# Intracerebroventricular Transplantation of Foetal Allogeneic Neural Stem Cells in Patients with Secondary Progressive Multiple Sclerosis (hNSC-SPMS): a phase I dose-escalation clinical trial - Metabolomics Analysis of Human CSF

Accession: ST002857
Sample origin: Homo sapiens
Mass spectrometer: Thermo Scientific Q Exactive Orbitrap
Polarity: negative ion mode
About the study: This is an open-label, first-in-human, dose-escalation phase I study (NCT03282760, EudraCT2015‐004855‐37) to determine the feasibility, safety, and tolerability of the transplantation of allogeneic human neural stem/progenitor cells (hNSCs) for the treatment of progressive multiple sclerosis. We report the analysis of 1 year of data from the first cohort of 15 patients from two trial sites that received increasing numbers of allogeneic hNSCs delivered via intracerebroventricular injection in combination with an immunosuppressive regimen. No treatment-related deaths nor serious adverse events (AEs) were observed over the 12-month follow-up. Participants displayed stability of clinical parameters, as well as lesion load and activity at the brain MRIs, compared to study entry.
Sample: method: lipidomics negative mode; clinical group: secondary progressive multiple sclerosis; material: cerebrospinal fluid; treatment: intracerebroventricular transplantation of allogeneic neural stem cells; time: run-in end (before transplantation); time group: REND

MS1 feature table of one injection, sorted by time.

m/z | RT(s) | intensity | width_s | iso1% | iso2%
297.581 | 101 | 1.7e4 | 4 | - | -
278.151 | 101 | 1.4e4 | 11 | - | -
346.178 | 101 | 1.2e4 | 5 | - | -
279.164 | 101 | 1.2e4 | 6 | - | -
277.167 | 101 | 1.1e4 | 4 | - | -
128.034 | 101 | 8.0e3 | 4 | - | -
213.124 | 102 | 2.1e4 | 35 | - | -
143.990 | 102 | 1.3e4 | 7 | - | -
301.167 | 102 | 1.2e4 | 6 | - | -
225.185 | 102 | 9.8e3 | 5 | - | -
320.198 | 102 | 9.8e3 | 8 | - | -
312.499 | 102 | 1.7e4 | 4 | - | -
296.512 | 102 | 1.6e4 | 3 | - | -
274.157 | 102 | 1.5e4 | 25 | - | -
237.992 | 102 | 1.4e4 | 24 | - | -
157.061 | 102 | 1.4e4 | 25 | - | -
290.152 | 102 | 9.0e3 | 5 | - | -
233.154 | 102 | 6.3e4 | 4 | - | -
361.012 | 102 | 1.5e4 | 26 | - | -
287.152 | 102 | 1.2e4 | 5 | - | -
212.140 | 103 | 1.2e4 | 12 | - | -
168.113 | 103 | 1.2e4 | 12 | - | -
169.061 | 103 | 9.6e3 | 6 | - | -
237.044 | 104 | 1.7e4 | 8 | - | -
571.111 | 104 | 1.3e4 | 21 | - | -
171.067 | 104 | 1.3e4 | 2 | - | -
318.994 | 104 | 1.2e4 | 7 | - | -
229.144 | 104 | 1.0e4 | 5 | - | -
302.006 | 104 | 9.2e3 | 7 | - | -
280.167 | 104 | 1.7e4 | 26 | - | -
238.145 | 104 | 1.1e4 | 9 | - | -
392.965 | 104 | 1.1e4 | 2 | - | -
450.178 | 104 | 1.4e4 | 3 | - | -
176.980 | 104 | 1.3e4 | 41 | - | -
378.984 | 104 | 1.3e4 | 25 | - | -
237.161 | 104 | 1.1e4 | 12 | - | -
247.170 | 104 | 1.1e4 | 3 | - | -
183.102 | 104 | 1.0e4 | 9 | - | -
301.048 | 104 | 9.6e3 | 2 | - | -
459.203 | 105 | 5.7e4 | 5 | 31 | -
313.165 | 105 | 1.4e4 | 10 | - | -
425.040 | 105 | 1.2e4 | 13 | - | -
227.029 | 105 | 1.2e4 | 3 | - | -
238.892 | 105 | 1.1e4 | 12 | - | -
261.146 | 105 | 1.0e4 | 3 | - | -
353.200 | 105 | 1.4e4 | 7 | - | -
344.999 | 105 | 1.4e4 | 19 | - | -
160.097 | 105 | 1.1e4 | 12 | - | -
297.182 | 105 | 1.0e4 | 2 | - | -
188.010 | 105 | 9.4e3 | 5 | - | -
433.190 | 105 | 8.6e3 | 5 | - | -
525.249 | 106 | 6.4e4 | 16 | 43 | -
231.113 | 106 | 1.1e4 | 13 | - | -
395.244 | 106 | 6.8e4 | 4 | 29 | -
217.075 | 106 | 1.4e4 | 27 | - | -
135.044 | 107 | 9.5e3 | 5 | - | -
416.019 | 107 | 2.6e4 | 6 | - | -
168.019 | 107 | 2.6e4 | 7 | - | -
286.065 | 107 | 2.4e4 | 7 | - | -
287.062 | 107 | 2.2e4 | 5 | - | -
524.136 | 107 | 1.3e4 | 16 | - | -
305.023 | 107 | 1.3e4 | 3 | - | -
278.151 | 107 | 1.2e4 | 7 | - | -
276.171 | 107 | 1.1e4 | 7 | - | -
701.333 | 107 | 1.0e4 | 3 | - | -
277.167 | 107 | 9.9e3 | 3 | - | -
375.181 | 107 | 9.5e3 | 3 | - | -
228.966 | 107 | 8.9e3 | 4 | - | -
302.022 | 107 | 8.6e3 | 3 | - | -
746.138 | 107 | 7.5e3 | 3 | - | -
209.067 | 108 | 5.0e4 | 7 | - | -
177.077 | 108 | 3.2e4 | 6 | - | -
299.620 | 108 | 2.5e4 | 4 | - | -
151.060 | 108 | 1.5e4 | 14 | - | -
463.076 | 108 | 1.4e4 | 2 | - | -
312.499 | 108 | 1.3e4 | 3 | - | -
283.228 | 108 | 1.2e4 | 12 | - | -
152.967 | 108 | 1.2e4 | 4 | - | -
187.133 | 108 | 1.2e4 | 7 | - | -
202.144 | 108 | 1.0e4 | 5 | - | -
273.136 | 108 | 9.8e3 | 7 | - | -
218.093 | 108 | 9.7e3 | 3 | - | -
166.061 | 108 | 9.3e3 | 5 | - | -
239.445 | 108 | 6.5e4 | 4 | - | -
223.375 | 108 | 5.4e4 | 9 | - | -
238.672 | 108 | 5.2e4 | 4 | - | -
238.678 | 108 | 2.8e4 | 4 | - | -
298.539 | 108 | 1.9e4 | 3 | - | -
201.322 | 108 | 1.9e4 | 8 | - | -
169.016 | 108 | 1.8e4 | 5 | - | -
231.143 | 108 | 1.3e4 | 22 | - | -
303.023 | 108 | 1.3e4 | 5 | - | -
243.060 | 108 | 1.2e4 | 6 | - | -
466.111 | 108 | 1.0e4 | 5 | - | -
200.727 | 109 | 1.3e4 | 3 | - | -
159.055 | 109 | 1.1e4 | 19 | - | -
264.182 | 109 | 1.0e4 | 3 | - | -
129.054 | 109 | 8.7e3 | 5 | - | -
222.684 | 109 | 2.6e4 | 7 | - | -
523.081 | 109 | 1.6e4 | 12 | - | -
261.145 | 109 | 1.4e4 | 5 | - | -
134.060 | 109 | 1.2e4 | 9 | - | -
719.344 | 109 | 1.2e4 | 5 | - | -
231.090 | 109 | 1.2e4 | 16 | - | -
379.003 | 109 | 1.1e4 | 2 | - | -
240.160 | 109 | 1.1e4 | 6 | - | -
315.192 | 109 | 9.0e3 | 4 | - | -
225.149 | 109 | 9.0e3 | 4 | - | -
377.004 | 109 | 4.0e4 | 4 | - | -
215.140 | 109 | 1.1e4 | 4 | - | -
195.077 | 109 | 9.9e3 | 5 | - | -
143.990 | 109 | 8.7e3 | 2 | - | -
293.180 | 110 | 5.0e4 | 4 | - | -
212.104 | 110 | 2.5e4 | 41 | - | -
427.050 | 110 | 1.1e4 | 5 | - | -
243.135 | 110 | 1.4e4 | 9 | - | -
327.181 | 110 | 1.3e4 | 4 | - | -
272.141 | 110 | 8.2e3 | 7 | - | -
271.228 | 111 | 2.7e4 | 36 | - | -
326.188 | 111 | 5.9e4 | 7 | - | -
428.185 | 111 | 3.3e4 | 4 | - | -
469.211 | 111 | 2.6e4 | 4 | - | -
333.138 | 111 | 1.9e4 | 4 | - | -
281.151 | 111 | 1.9e4 | 25 | - | -
513.091 | 111 | 1.5e4 | 7 | - | -
283.228 | 111 | 1.5e4 | 9 | - | -
375.181 | 111 | 1.1e4 | 7 | - | -
160.097 | 111 | 1.1e4 | 6 | - | -
299.150 | 111 | 8.9e3 | 6 | - | -
699.265 | 112 | 1.6e4 | 3 | - | -
250.145 | 112 | 1.2e4 | 17 | - | -
567.297 | 112 | 1.2e4 | 4 | - | -
208.097 | 112 | 9.6e3 | 4 | - | -
189.077 | 112 | 9.3e3 | 7 | - | -
320.198 | 112 | 9.2e3 | 8 | - | -
429.301 | 113 | 2.8e4 | 6 | 46 | -
444.216 | 113 | 1.4e4 | 3 | - | -
218.129 | 113 | 1.3e4 | 17 | - | -
126.055 | 113 | 1.1e4 | 19 | - | -
214.098 | 113 | 1.0e4 | 5 | - | -
169.086 | 113 | 9.5e3 | 11 | - | -
189.007 | 113 | 1.7e4 | 70 | - | -
127.050 | 113 | 1.1e4 | 12 | - | -
312.507 | 113 | 2.1e4 | 4 | - | -
441.018 | 113 | 1.2e4 | 25 | - | -
151.060 | 113 | 1.1e4 | 5 | - | -
158.857 | 113 | 9.9e3 | 5 | - | -
284.991 | 113 | 9.7e3 | 2 | - | -
349.055 | 114 | 3.6e4 | 8 | 27 | -
305.216 | 114 | 1.4e4 | 6 | - | -
353.200 | 114 | 1.3e4 | 6 | - | -
227.004 | 114 | 1.0e4 | 4 | - | -
499.072 | 114 | 9.9e3 | 5 | - | -
333.228 | 114 | 1.8e4 | 2 | - | -
302.006 | 114 | 1.6e4 | 6 | - | -
200.727 | 114 | 1.4e4 | 2 | - | -
193.109 | 114 | 1.1e4 | 11 | - | -
466.112 | 114 | 9.6e3 | 3 | - | -
374.100 | 114 | 1.4e4 | 3 | - | -
191.118 | 114 | 1.1e4 | 9 | - | -
198.077 | 114 | 1.0e4 | 11 | - | -
318.995 | 114 | 9.7e3 | 6 | - | -
489.249 | 115 | 1.4e4 | 8 | - | -
429.019 | 115 | 9.9e3 | 5 | - | -
373.062 | 115 | 9.8e4 | 8 | 23 | -
302.023 | 115 | 1.5e4 | 9 | - | -
202.108 | 115 | 1.3e4 | 9 | - | -
248.080 | 115 | 1.1e4 | 5 | - | -
136.050 | 115 | 1.1e4 | 10 | - | -
243.125 | 115 | 9.3e3 | 7 | - | -
171.066 | 115 | 9.1e3 | 3 | - | -
295.228 | 115 | 8.8e3 | 4 | - | -
297.182 | 115 | 8.6e3 | 4 | - | -
215.129 | 115 | 8.5e3 | 4 | - | -
277.184 | 116 | 6.2e4 | 28 | 21 | -
317.977 | 116 | 1.4e4 | 10 | - | -
226.108 | 116 | 9.2e3 | 4 | - | -
498.093 | 116 | 1.7e4 | 34 | - | -
337.206 | 116 | 1.2e4 | 2 | - | -
169.061 | 116 | 7.5e3 | 2 | - | -
208.950 | 117 | 1.1e4 | 7 | - | -
254.151 | 117 | 8.8e3 | 3 | - | -
208.097 | 118 | 9.0e3 | 3 | - | -
247.044 | 118 | 1.1e5 | 3 | - | -
307.192 | 118 | 9.7e4 | 6 | 24 | -
247.031 | 118 | 8.0e4 | 4 | - | -
147.029 | 118 | 3.5e4 | 3 | - | -
280.982 | 118 | 2.9e4 | 5 | - | -
165.815 | 118 | 2.0e4 | 2 | - | -
310.178 | 118 | 1.7e4 | 34 | - | -
551.091 | 118 | 1.6e4 | 5 | - | -
136.972 | 118 | 1.6e4 | 3 | - | -
238.120 | 118 | 1.2e4 | 3 | - | -
152.967 | 119 | 6.8e4 | 3 | - | -
387.097 | 119 | 6.1e4 | 4 | - | -
225.062 | 119 | 6.1e4 | 4 | - | -
223.376 | 119 | 5.0e4 | 6 | - | -
169.034 | 119 | 4.5e4 | 3 | - | -
193.035 | 119 | 4.0e4 | 4 | - | -
504.036 | 119 | 3.6e4 | 3 | - | -
281.980 | 119 | 3.5e4 | 3 | - | -
179.019 | 119 | 3.2e4 | 3 | - | -
133.985 | 119 | 2.5e4 | 4 | - | -
168.019 | 119 | 2.1e4 | 2 | - | -
201.322 | 119 | 1.7e4 | 5 | - | -
195.014 | 119 | 1.6e4 | 2 | - | -
225.186 | 119 | 1.3e4 | 14 | - | -
184.009 | 119 | 1.1e4 | 6 | - | -
301.006 | 119 | 7.9e4 | 10 | - | -
135.047 | 119 | 5.8e4 | 6 | - | -
388.283 | 119 | 4.4e4 | 4 | - | -
309.174 | 119 | 3.7e4 | 6 | - | -
241.156 | 119 | 2.5e4 | 11 | - | -
239.023 | 119 | 2.2e4 | 6 | - | -
335.975 | 119 | 2.1e4 | 39 | - | -
231.135 | 119 | 2.1e4 | 42 | - | -
225.160 | 119 | 2.1e4 | 42 | - | -
239.445 | 119 | 1.7e4 | 5 | - | -
238.673 | 119 | 1.6e4 | 3 | - | -
429.046 | 120 | 7.6e4 | 4 | 22 | -
319.033 | 120 | 7.6e4 | 3 | - | -
226.987 | 120 | 7.3e4 | 4 | - | -
471.065 | 120 | 7.2e4 | 3 | 45 | -
244.997 | 120 | 5.9e4 | 3 | - | -
457.064 | 120 | 5.3e4 | 4 | - | -
509.010 | 120 | 4.3e4 | 3 | - | -
222.679 | 120 | 4.3e4 | 5 | - | -
304.965 | 120 | 3.9e4 | 3 | - | -
419.051 | 120 | 3.5e4 | 4 | - | -
506.015 | 120 | 2.9e4 | 3 | - | -
287.044 | 120 | 2.8e4 | 3 | - | -
509.064 | 120 | 2.6e4 | 3 | - | -
377.039 | 120 | 2.3e4 | 6 | - | -
329.022 | 120 | 2.2e4 | 17 | - | -
479.108 | 120 | 2.1e4 | 3 | - | -
200.727 | 120 | 1.7e4 | 4 | - | -
183.102 | 120 | 1.3e4 | 7 | - | -
431.088 | 120 | 1.2e4 | 4 | - | -
505.052 | 121 | 9.0e4 | 4 | 32 | 26
208.976 | 121 | 3.8e4 | 4 | - | -
154.946 | 121 | 2.9e4 | 4 | - | -
279.164 | 121 | 2.1e4 | 8 | - | -
228.966 | 121 | 2.1e4 | 4 | - | -
453.091 | 121 | 1.7e4 | 2 | - | -
140.082 | 121 | 1.5e4 | 33 | - | -
206.129 | 121 | 1.4e4 | 11 | - | -
235.120 | 121 | 1.4e4 | 6 | - | -
313.656 | 121 | 7.2e4 | 6 | - | -
297.581 | 121 | 5.9e4 | 5 | - | -
312.498 | 121 | 5.0e4 | 5 | - | -
296.511 | 121 | 4.5e4 | 4 | - | -
184.097 | 121 | 4.3e4 | 31 | - | -
397.066 | 121 | 4.0e4 | 5 | - | -
433.012 | 121 | 3.4e4 | 3 | - | -
473.109 | 121 | 2.0e4 | 5 | - | -
144.102 | 121 | 1.9e4 | 34 | - | -
131.060 | 121 | 1.6e4 | 4 | - | -
298.247 | 121 | 1.4e4 | 14 | - | -
302.006 | 121 | 1.4e4 | 3 | - | -
126.055 | 121 | 1.0e4 | 4 | - | -
317.072 | 121 | 9.5e4 | 5 | - | -
159.945 | 121 | 8.5e4 | 7 | - | -
173.024 | 121 | 7.5e4 | 6 | - | -
316.058 | 121 | 7.1e4 | 6 | - | -
179.904 | 121 | 5.7e4 | 6 | - | -
349.055 | 121 | 4.7e4 | 6 | - | -
434.321 | 121 | 4.0e4 | 3 | - | -
312.506 | 121 | 3.9e4 | 5 | - | -
137.026 | 121 | 3.2e4 | 9 | - | -
296.517 | 121 | 3.1e4 | 5 | - | -
221.154 | 121 | 2.9e4 | 15 | - | -
222.684 | 121 | 2.5e4 | 9 | - | -
271.941 | 121 | 1.9e4 | 5 | - | -
269.013 | 121 | 1.8e4 | 6 | - | -
158.858 | 121 | 1.6e4 | 5 | - | -
478.253 | 121 | 1.6e4 | 11 | - | -
746.137 | 121 | 1.5e4 | 11 | - | -
178.502 | 121 | 1.2e4 | 2 | - | -
135.047 | 122 | 1.1e5 | 5 | 17 | -
301.041 | 122 | 7.9e4 | 5 | - | -
430.017 | 122 | 3.8e4 | 4 | 44 | -
367.213 | 122 | 3.5e4 | 5 | - | -
508.122 | 122 | 2.0e4 | 21 | - | -
393.963 | 122 | 1.6e4 | 3 | - | -
281.015 | 122 | 1.5e4 | 5 | - | -
474.222 | 122 | 1.2e4 | 4 | - | -
168.002 | 122 | 1.1e4 | 3 | - | -
253.075 | 122 | 1.0e4 | 3 | - | -
351.052 | 122 | 2.2e4 | 7 | - | -
190.985 | 122 | 1.8e4 | 33 | - | -
358.994 | 122 | 1.7e4 | 2 | - | -
432.124 | 122 | 1.5e4 | 6 | - | -
361.012 | 122 | 1.3e4 | 8 | - | -
263.152 | 122 | 1.2e4 | 10 | - | -
178.087 | 122 | 1.2e4 | 11 | - | -
169.061 | 122 | 1.1e4 | 3 | - | -
189.103 | 123 | 1.9e4 | 12 | - | -
301.145 | 123 | 1.7e4 | 22 | - | -
156.980 | 123 | 1.3e4 | 5 | - | -
291.200 | 123 | 5.4e4 | 14 | - | -
279.172 | 123 | 2.2e4 | 31 | - | -
227.107 | 123 | 1.7e4 | 39 | - | -
344.999 | 123 | 1.2e4 | 3 | - | -
216.114 | 123 | 1.2e4 | 10 | - | -
177.967 | 123 | 1.2e4 | 8 | - | -
377.986 | 124 | 2.8e4 | 36 | - | -
353.201 | 124 | 1.9e4 | 5 | - | -
526.253 | 124 | 1.7e4 | 10 | - | -
306.182 | 124 | 1.4e4 | 6 | - | -
308.162 | 124 | 1.3e4 | 6 | - | -
249.124 | 124 | 1.2e4 | 4 | - | -
298.177 | 124 | 9.9e3 | 6 | - | -
252.161 | 124 | 9.7e3 | 3 | - | -
400.998 | 124 | 8.9e3 | 3 | - | -
281.249 | 124 | 2.0e4 | 10 | - | -
231.125 | 124 | 1.1e4 | 4 | - | -
233.154 | 125 | 8.6e4 | 6 | 15 | -
232.109 | 125 | 1.4e4 | 6 | - | -
184.009 | 125 | 1.2e4 | 3 | - | -
228.205 | 125 | 7.4e4 | 6 | - | -
159.014 | 125 | 1.9e4 | 11 | - | -
701.333 | 125 | 1.4e4 | 4 | - | -
283.228 | 125 | 1.4e4 | 8 | - | -
226.108 | 125 | 1.1e4 | 8 | - | -
524.135 | 125 | 1.2e4 | 13 | - | -
264.983 | 125 | 1.2e4 | 3 | - | -
327.181 | 125 | 1.1e4 | 3 | - | -
261.145 | 125 | 1.1e4 | 5 | - | -
447.036 | 125 | 1.1e4 | 3 | - | -
506.016 | 125 | 9.2e3 | 2 | - | -
378.985 | 125 | 8.4e3 | 2 | - | -
163.060 | 126 | 1.2e4 | 4 | - | -
179.056 | 126 | 9.2e3 | 3 | - | -
554.347 | 126 | 4.2e4 | 4 | - | -
237.993 | 126 | 1.4e4 | 8 | - | -
284.031 | 126 | 1.2e4 | 6 | - | -
238.145 | 126 | 1.1e4 | 5 | - | -
473.283 | 127 | 3.6e4 | 4 | 47 | -
301.167 | 127 | 1.9e4 | 8 | - | -
134.060 | 127 | 1.4e4 | 9 | - | -
202.108 | 127 | 1.0e4 | 2 | - | -
243.125 | 127 | 1.0e4 | 3 | - | -
218.129 | 127 | 9.3e3 | 4 | - | -
259.119 | 127 | 2.9e4 | 5 | - | -
187.087 | 127 | 1.4e4 | 8 | - | -
519.296 | 127 | 1.2e4 | 6 | - | -
208.097 | 127 | 1.2e4 | 9 | - | -
194.082 | 127 | 1.0e4 | 4 | - | -
183.077 | 127 | 1.1e4 | 3 | - | -
308.198 | 127 | 1.1e4 | 4 | - | -
216.124 | 128 | 2.2e4 | 42 | - | -
278.151 | 128 | 1.4e4 | 17 | - | -
148.051 | 128 | 1.4e4 | 9 | - | -
247.145 | 128 | 9.9e3 | 3 | - | -
208.950 | 128 | 1.1e4 | 5 | - | -
215.093 | 128 | 8.9e3 | 3 | - | -
600.110 | 129 | 1.8e4 | 4 | - | -
375.181 | 129 | 1.3e4 | 3 | - | -
126.055 | 129 | 1.1e4 | 3 | - | -
293.180 | 129 | 6.4e4 | 6 | - | -
580.362 | 129 | 2.5e4 | 3 | - | -
374.992 | 130 | 1.7e4 | 10 | - | -
311.063 | 130 | 1.5e4 | 32 | - | -
154.050 | 130 | 1.2e4 | 7 | - | -
127.050 | 130 | 1.2e4 | 6 | - | -
407.266 | 130 | 2.0e4 | 6 | - | -
281.980 | 130 | 1.2e4 | 2 | - | -
305.023 | 130 | 1.2e4 | 3 | - | -
237.136 | 130 | 1.1e4 | 5 | - | -
159.102 | 130 | 9.5e3 | 2 | - | -
331.053 | 131 | 7.6e4 | 3 | - | -
439.069 | 131 | 6.1e4 | 2 | 33 | 52
426.072 | 131 | 1.6e4 | 5 | - | -
218.999 | 131 | 1.2e4 | 7 | - | -
174.954 | 131 | 1.0e4 | 5 | - | -
407.086 | 131 | 2.9e4 | 5 | - | -
284.170 | 131 | 2.0e4 | 30 | - | -
463.060 | 132 | 2.9e4 | 2 | - | -
185.092 | 132 | 2.6e4 | 14 | - | -
168.066 | 132 | 2.0e4 | 25 | - | -
433.030 | 132 | 1.9e4 | 3 | - | -
196.109 | 132 | 1.3e4 | 11 | - | -
150.066 | 132 | 7.9e4 | 20 | - | -
299.259 | 132 | 5.3e4 | 21 | - | -
182.082 | 132 | 5.1e4 | 26 | - | -
168.102 | 132 | 4.8e4 | 67 | - | -
188.129 | 132 | 3.3e4 | 86 | - | -
219.113 | 132 | 3.2e4 | 57 | - | -
196.097 | 132 | 2.4e4 | 12 | - | -
288.182 | 132 | 2.3e4 | 5 | - | -
157.061 | 132 | 1.8e4 | 16 | - | -
355.999 | 133 | 7.2e4 | 5 | - | -
335.569 | 133 | 7.2e4 | 4 | - | -
206.996 | 133 | 6.6e4 | 5 | - | -
355.001 | 133 | 6.6e4 | 3 | - | -
261.042 | 133 | 6.0e4 | 4 | - | -
501.087 | 133 | 6.0e4 | 4 | - | -
213.149 | 133 | 4.0e4 | 92 | - | -
199.133 | 133 | 3.9e4 | 126 | - | -
235.979 | 133 | 3.5e4 | 57 | - | -
